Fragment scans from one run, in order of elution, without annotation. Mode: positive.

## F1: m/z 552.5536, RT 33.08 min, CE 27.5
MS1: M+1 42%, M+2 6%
```
492.4976 <100>
91.9508 <5>
```

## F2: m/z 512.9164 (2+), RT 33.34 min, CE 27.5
```
91.9489 <100>
91.9538 <90>
240.9696 <72>
880.1027 <62>
414.0123 <61>
314.3066 <61>
105.3983 <57>
349.1781 <54>
90.7805 <53>
93.9642 <51>
89.0604 <49>
72.5759 <40>
```

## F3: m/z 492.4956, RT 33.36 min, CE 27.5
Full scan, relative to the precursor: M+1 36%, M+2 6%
```
492.4975 <100>
91.9498 <9>
91.9548 <6>
54.7214 <5>
251.6719 <5>
126.5628 <5>
135.7718 <5>
62.3679 <5>
70.1913 <5>
144.3603 <5>
187.6677 <4>
108.1572 <4>
58.7724 <4>
```

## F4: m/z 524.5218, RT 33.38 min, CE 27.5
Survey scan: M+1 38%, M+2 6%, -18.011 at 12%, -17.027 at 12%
```
464.4661 <100>
```

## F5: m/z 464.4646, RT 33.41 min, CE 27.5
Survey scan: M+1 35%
```
464.4660 <100>
91.9531 <7>
403.9772 <4>
163.9309 <4>
118.1026 <4>
353.8157 <3>
119.1072 <3>
277.1055 <3>
65.0360 <3>
67.0511 <3>
64.9963 <3>
```

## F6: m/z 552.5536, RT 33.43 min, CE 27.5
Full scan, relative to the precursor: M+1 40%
```
492.4975 <100>
91.9490 <4>
```

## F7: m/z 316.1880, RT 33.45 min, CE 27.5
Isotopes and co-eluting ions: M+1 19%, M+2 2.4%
```
316.1892 <100>
91.9511 <6>
260.1270 <6>
159.9552 <3>
159.0406 <3>
170.0170 <3>
150.0310 <3>
```

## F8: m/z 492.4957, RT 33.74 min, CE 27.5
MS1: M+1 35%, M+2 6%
```
492.4978 <100>
91.9528 <15>
142.1778 <5>
388.1759 <5>
223.9565 <5>
247.0959 <5>
```

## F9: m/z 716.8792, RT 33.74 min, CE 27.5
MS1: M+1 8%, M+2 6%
```
91.9535 <100>
226.9524 <90>
240.9682 <84>
91.9480 <50>
108.8537 <32>
```

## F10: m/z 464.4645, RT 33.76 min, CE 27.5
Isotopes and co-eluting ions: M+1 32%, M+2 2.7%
```
464.4665 <100>
91.9537 <6>
91.9485 <5>
77.0729 <3>
```

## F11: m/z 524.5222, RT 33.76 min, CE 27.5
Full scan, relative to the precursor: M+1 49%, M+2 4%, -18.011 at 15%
```
464.4661 <100>
405.8393 <4>
```

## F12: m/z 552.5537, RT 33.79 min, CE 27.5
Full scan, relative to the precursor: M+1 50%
```
492.4973 <100>
91.9500 <5>
```

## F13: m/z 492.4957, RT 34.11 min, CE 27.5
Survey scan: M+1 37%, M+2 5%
```
492.4972 <100>
91.9532 <11>
391.8277 <7>
91.9485 <7>
182.7768 <6>
198.2236 <6>
289.8057 <6>
389.8559 <6>
```

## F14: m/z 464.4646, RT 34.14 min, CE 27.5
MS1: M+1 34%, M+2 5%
```
464.4650 <100>
91.9507 <10>
414.7391 <5>
113.8895 <3>
240.8113 <3>
158.8348 <3>
```

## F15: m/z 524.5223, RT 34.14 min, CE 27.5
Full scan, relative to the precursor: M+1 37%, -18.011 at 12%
```
464.4661 <100>
```

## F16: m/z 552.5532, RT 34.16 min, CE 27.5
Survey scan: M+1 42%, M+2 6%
```
492.4973 <100>
91.9503 <4>
```

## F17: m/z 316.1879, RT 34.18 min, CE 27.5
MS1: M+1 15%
```
316.1892 <100>
91.9505 <5>
244.1428 <3>
299.9759 <3>
60.9310 <3>
```

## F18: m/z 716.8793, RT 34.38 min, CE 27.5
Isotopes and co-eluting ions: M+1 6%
```
91.9485 <100>
240.9667 <85>
91.9544 <85>
450.0567 <58>
270.2514 <52>
307.3579 <44>
```

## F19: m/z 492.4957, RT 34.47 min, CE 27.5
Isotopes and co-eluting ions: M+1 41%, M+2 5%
```
492.4974 <100>
91.9525 <8>
147.1923 <4>
80.0131 <3>
75.9406 <3>
63.9144 <3>
```

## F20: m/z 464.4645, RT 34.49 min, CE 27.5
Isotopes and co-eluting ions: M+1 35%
```
464.4657 <100>
91.9524 <10>
66.9700 <3>
61.0882 <3>
59.9820 <3>
```

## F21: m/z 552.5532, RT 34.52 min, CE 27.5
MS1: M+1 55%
```
492.4977 <100>
91.9517 <4>
```

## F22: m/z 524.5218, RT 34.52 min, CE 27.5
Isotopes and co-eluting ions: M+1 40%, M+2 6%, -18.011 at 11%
```
464.4660 <100>
91.9501 <4>
```

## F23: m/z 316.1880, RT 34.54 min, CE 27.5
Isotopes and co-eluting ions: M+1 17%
```
316.1893 <100>
260.1277 <4>
91.9520 <4>
94.0895 <3>
219.0352 <3>
87.0382 <3>
81.9460 <2>
62.0648 <2>
```

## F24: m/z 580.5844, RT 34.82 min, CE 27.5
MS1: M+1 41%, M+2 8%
```
520.5291 <100>
91.9534 <5>
520.4493 <4>
520.6103 <3>
```

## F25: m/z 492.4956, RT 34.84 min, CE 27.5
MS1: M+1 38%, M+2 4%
```
492.4975 <100>
91.9509 <10>
312.0634 <5>
315.7248 <4>
```

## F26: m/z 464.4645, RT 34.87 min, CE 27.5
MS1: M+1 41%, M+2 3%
```
464.4667 <100>
91.9514 <9>
249.0529 <4>
174.0164 <4>
```

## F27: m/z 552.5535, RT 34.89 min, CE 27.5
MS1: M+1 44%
```
492.4973 <100>
91.9512 <5>
```

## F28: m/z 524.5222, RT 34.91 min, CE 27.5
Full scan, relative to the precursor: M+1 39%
```
464.4660 <100>
405.8381 <3>
```

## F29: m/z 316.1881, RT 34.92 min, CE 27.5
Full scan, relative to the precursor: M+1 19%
```
316.1889 <100>
91.9525 <6>
260.1267 <5>
156.0665 <3>
278.0103 <3>
126.0601 <3>
157.2010 <3>
260.2193 <3>
125.9455 <3>
```

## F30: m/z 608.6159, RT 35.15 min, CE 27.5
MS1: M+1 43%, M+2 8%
```
548.5605 <100>
91.9507 <10>
601.5631 <4>
168.1889 <4>
91.9561 <3>
196.1310 <3>
```

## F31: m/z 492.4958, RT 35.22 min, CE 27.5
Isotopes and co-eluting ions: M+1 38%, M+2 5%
```
492.4972 <100>
91.9544 <9>
91.9486 <8>
231.2921 <5>
63.9750 <4>
122.1446 <4>
```

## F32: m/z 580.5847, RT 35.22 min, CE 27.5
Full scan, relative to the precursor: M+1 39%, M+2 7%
```
520.5292 <100>
91.9518 <7>
226.9527 <4>
```

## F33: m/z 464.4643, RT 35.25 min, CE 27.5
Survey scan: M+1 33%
```
464.4662 <100>
91.9525 <8>
165.1228 <3>
119.1284 <3>
187.0981 <3>
```

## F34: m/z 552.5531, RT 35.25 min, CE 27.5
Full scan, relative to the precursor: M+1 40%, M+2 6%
```
492.4975 <100>
91.9533 <3>
```

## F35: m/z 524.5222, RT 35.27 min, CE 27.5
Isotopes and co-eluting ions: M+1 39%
```
464.4660 <100>
91.9526 <4>
```

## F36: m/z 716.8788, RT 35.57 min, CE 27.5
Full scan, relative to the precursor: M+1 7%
```
91.9520 <100>
240.9679 <76>
226.9522 <57>
466.5040 <26>
269.2315 <25>
103.1142 <24>
106.9270 <23>
59.0609 <21>
```

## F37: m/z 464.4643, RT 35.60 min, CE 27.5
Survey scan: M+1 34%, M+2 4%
```
464.4664 <100>
91.9489 <7>
91.9541 <4>
271.3140 <3>
174.1632 <3>
159.8114 <3>
72.0119 <3>
```

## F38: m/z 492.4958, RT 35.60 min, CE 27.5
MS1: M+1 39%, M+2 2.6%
```
492.4975 <100>
91.9518 <9>
62.9515 <4>
87.1162 <4>
54.0034 <4>
```

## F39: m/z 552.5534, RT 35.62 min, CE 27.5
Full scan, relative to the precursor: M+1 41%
```
492.4974 <100>
```

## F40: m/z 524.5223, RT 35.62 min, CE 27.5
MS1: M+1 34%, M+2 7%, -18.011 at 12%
```
464.4662 <100>
```

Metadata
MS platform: Thermo Q Exactive Orbitrap
Study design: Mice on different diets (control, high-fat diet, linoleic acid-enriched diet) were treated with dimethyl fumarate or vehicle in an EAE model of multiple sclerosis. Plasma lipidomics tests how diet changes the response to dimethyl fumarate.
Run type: pooled QC
Sample: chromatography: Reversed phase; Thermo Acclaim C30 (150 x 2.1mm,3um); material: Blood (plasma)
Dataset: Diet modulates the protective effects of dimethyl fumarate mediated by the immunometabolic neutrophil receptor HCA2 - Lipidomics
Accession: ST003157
